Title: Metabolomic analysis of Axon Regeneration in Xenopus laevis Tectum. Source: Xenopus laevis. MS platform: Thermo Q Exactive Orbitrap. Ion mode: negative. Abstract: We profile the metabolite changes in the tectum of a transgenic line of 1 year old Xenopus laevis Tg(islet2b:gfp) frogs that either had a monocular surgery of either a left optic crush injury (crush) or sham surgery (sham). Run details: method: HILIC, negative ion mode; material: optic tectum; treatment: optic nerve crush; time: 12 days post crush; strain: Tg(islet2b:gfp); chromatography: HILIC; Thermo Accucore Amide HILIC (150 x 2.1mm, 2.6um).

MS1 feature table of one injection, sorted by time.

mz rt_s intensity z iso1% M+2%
140.9118 713 9.9e3 - - -
186.1030 713 8.2e3 - - -
210.9314 713 7.9e3 - - -
142.9088 713 6.7e3 - - -
138.8591 713 4.8e3 - - -
235.0837 715 1.1e5 1 10 -
218.0934 715 1.0e5 1 13 -
134.8651 715 9.5e4 - - -
84.9500 715 8.9e4 - - -
136.8622 715 7.4e4 - - -
201.8017 715 6.0e4 - - -
255.8223 715 5.9e4 - - -
257.8194 715 5.8e4 - - -
80.9736 715 5.3e4 - - -
105.0182 715 4.3e4 - - -
188.8971 715 3.9e4 - - -
193.8152 715 3.2e4 - - -
128.9586 715 3.1e4 - - -
286.0814 715 3.0e4 1 12 -
161.8416 715 3.0e4 - - -
136.8610 715 2.6e4 - - -
221.8523 715 2.6e4 - - -
180.9725 715 2.6e4 - - -
148.0066 715 2.5e4 - - -
219.8552 715 2.5e4 - - -
155.8734 715 2.5e4 - - -
166.9149 715 2.5e4 - - -
159.8444 715 2.4e4 - - -
208.9343 715 2.4e4 - - -
187.8605 715 2.4e4 - - -
167.9311 715 2.4e4 - - -
135.9701 715 2.0e4 - - -
259.8165 715 1.9e4 - - -
127.0003 715 1.9e4 - - -
381.1606 715 1.8e4 - - -
240.0048 715 1.8e4 - - -
205.8394 715 1.7e4 - - -
92.0058 715 1.7e4 - - -
168.9120 715 1.6e4 - - -
200.1190 715 1.6e4 - - -
92.9268 715 1.6e4 - - -
119.0340 715 1.5e4 - - -
119.9460 715 1.5e4 - - -
214.1348 715 1.3e4 - - -
158.9903 715 1.2e4 - - -
167.8361 715 1.2e4 - - -
223.8494 715 1.1e4 - - -
256.9196 715 1.1e4 - - -
211.9732 715 1.1e4 - - -
182.0221 715 1.0e4 - - -
206.0126 715 9.9e3 - - -
298.0968 715 9.9e3 - - -
123.9011 715 9.8e3 - - -
94.9239 715 9.6e3 - - -
146.9651 715 9.5e3 - - -
157.8718 715 9.3e3 - - -
248.9606 715 9.2e3 - - -
170.8326 715 9.0e3 - - -
209.9488 715 8.6e3 - - -
194.9883 715 7.8e3 - - -
173.0845 715 7.7e3 - - -
162.9022 715 7.5e3 - - -
177.8443 715 7.5e3 - - -
152.8829 715 7.0e3 - - -
383.1578 715 7.0e3 - - -
135.0749 715 6.9e3 - - -
150.8859 715 6.8e3 - - -
170.9436 715 6.7e3 - - -
116.9275 715 6.6e3 - - -
188.9713 715 6.6e3 - - -
118.9298 715 6.5e3 - - -
179.8414 715 6.4e3 - - -
250.1118 715 6.4e3 - - -
169.9282 715 6.2e3 - - -
107.9927 715 5.8e3 - - -
222.0802 715 5.7e3 - - -
93.0067 715 5.6e3 - - -
164.8993 715 5.4e3 - - -
284.0812 715 5.4e3 - - -
305.9637 715 5.1e3 - - -
203.7987 715 5.1e3 - - -
89.0232 715 5.0e3 - - -
121.9430 715 5.0e3 - - -
150.9407 715 5.0e3 - - -
157.8704 715 5.0e3 - - -
115.0027 715 4.8e3 - - -
262.9764 715 4.7e3 - - -
236.0960 715 4.6e3 - - -
421.2275 715 4.6e3 - - -
258.9165 715 4.5e3 - - -
190.9279 719 1.5e4 - - -
189.8575 719 1.4e4 - - -
170.8701 719 1.3e4 - - -
204.9437 719 8.7e3 - - -
172.8672 719 8.0e3 - - -
127.0002 719 5.0e3 - - -
82.9529 721 5.5e4 - - -
80.9736 725 4.2e4 - - -
105.0182 725 2.9e4 - - -
187.8604 725 2.7e4 - - -
190.9279 725 2.4e4 - - -
158.8459 725 2.2e4 - - -
170.8701 725 2.2e4 - - -
92.0058 725 1.4e4 - - -
172.8672 725 1.3e4 - - -
180.9724 725 1.3e4 - - -
204.9437 725 1.2e4 - - -
128.9586 725 1.2e4 - - -
180.8990 725 1.1e4 - - -
174.9554 725 1.0e4 - - -
166.8324 725 8.8e3 - - -
102.9557 725 8.4e3 - - -
248.9605 725 5.4e3 - - -
119.0339 725 5.1e3 - - -
255.8223 730 1.3e4 - - -
257.8194 730 1.1e4 - - -
105.0182 731 7.4e4 - - -
80.9736 731 6.5e4 - - -
132.8669 731 6.1e4 - - -
84.9500 731 5.4e4 - - -
218.0933 731 3.7e4 1 10 -
187.8605 731 2.5e4 - - -
173.0907 731 2.5e4 - - -
92.0058 731 2.4e4 - - -
134.8650 731 2.4e4 - - -
82.9707 731 2.2e4 - - -
190.9280 731 1.9e4 - - -
189.8576 731 1.7e4 - - -
107.9927 731 1.0e4 - - -
93.0067 731 9.3e3 - - -
184.8859 731 8.3e3 - - -
193.8151 731 7.8e3 - - -
92.9268 731 6.1e3 - - -
89.0232 731 4.9e3 - - -
381.1604 731 4.8e3 - - -
236.0870 731 4.6e3 - - -
188.8970 731 4.4e3 - - -
134.8639 737 8.8e4 - - -
256.0496 737 8.2e4 1 11 29
208.0644 737 7.2e4 1 11 30
134.8651 737 5.8e4 - - -
187.8605 737 5.7e4 - - -
190.9279 737 5.2e4 - - -
170.8701 737 5.1e4 - - -
235.0836 737 4.6e4 - - -
158.8459 737 4.4e4 - - -
136.8621 737 4.0e4 - - -
189.8576 737 3.8e4 - - -
204.9437 737 3.5e4 - - -
172.8672 737 3.4e4 - - -
180.8990 737 2.3e4 - - -
180.9725 737 2.3e4 - - -
184.8859 737 1.7e4 - - -
174.9555 737 1.7e4 - - -
163.8387 737 1.6e4 - - -
127.0003 737 1.6e4 - - -
136.8610 737 1.3e4 - - -
186.8830 737 1.3e4 - - -
248.9606 737 1.3e4 - - -
146.9377 737 1.2e4 - - -
126.8800 737 1.2e4 - - -
189.9311 737 1.2e4 - - -
218.9595 737 8.8e3 - - -
135.9700 737 8.4e3 - - -
203.9468 737 8.0e3 - - -
188.9712 737 7.5e3 - - -
258.9161 737 7.2e3 - - -
128.8771 737 6.9e3 - - -
191.8546 737 6.6e3 - - -
174.8643 737 6.6e3 - - -
155.8733 737 6.2e3 - - -
200.1189 737 6.2e3 - - -
179.9021 737 6.2e3 - - -
186.1031 737 6.1e3 - - -
192.9283 737 5.6e3 - - -
148.0065 737 5.5e3 - - -
129.9748 737 5.3e3 - - -
123.9010 737 5.3e3 - - -
206.9441 737 5.2e3 - - -
136.9088 737 5.2e3 - - -
262.9764 737 5.0e3 - - -
194.9882 737 4.9e3 - - -
316.9482 737 4.6e3 - - -
185.8652 737 4.4e3 - - -
107.9927 738 8.9e3 - - -
194.9149 738 8.1e3 - - -
105.0182 739 7.0e4 - - -
80.9736 739 6.4e4 - - -
170.9435 739 4.6e3 - - -
104.9527 741 5.5e3 - - -
196.9465 741 4.7e3 - - -
105.0182 744 1.1e5 1 3 -
80.9736 744 7.3e4 - - -
92.0058 744 3.0e4 - - -
119.0339 744 1.3e4 - - -
93.0067 744 1.2e4 - - -
94.9893 744 8.0e3 - - -
82.9529 751 3.0e4 - - -
187.8605 751 2.5e4 - - -
170.8701 751 1.4e4 - - -
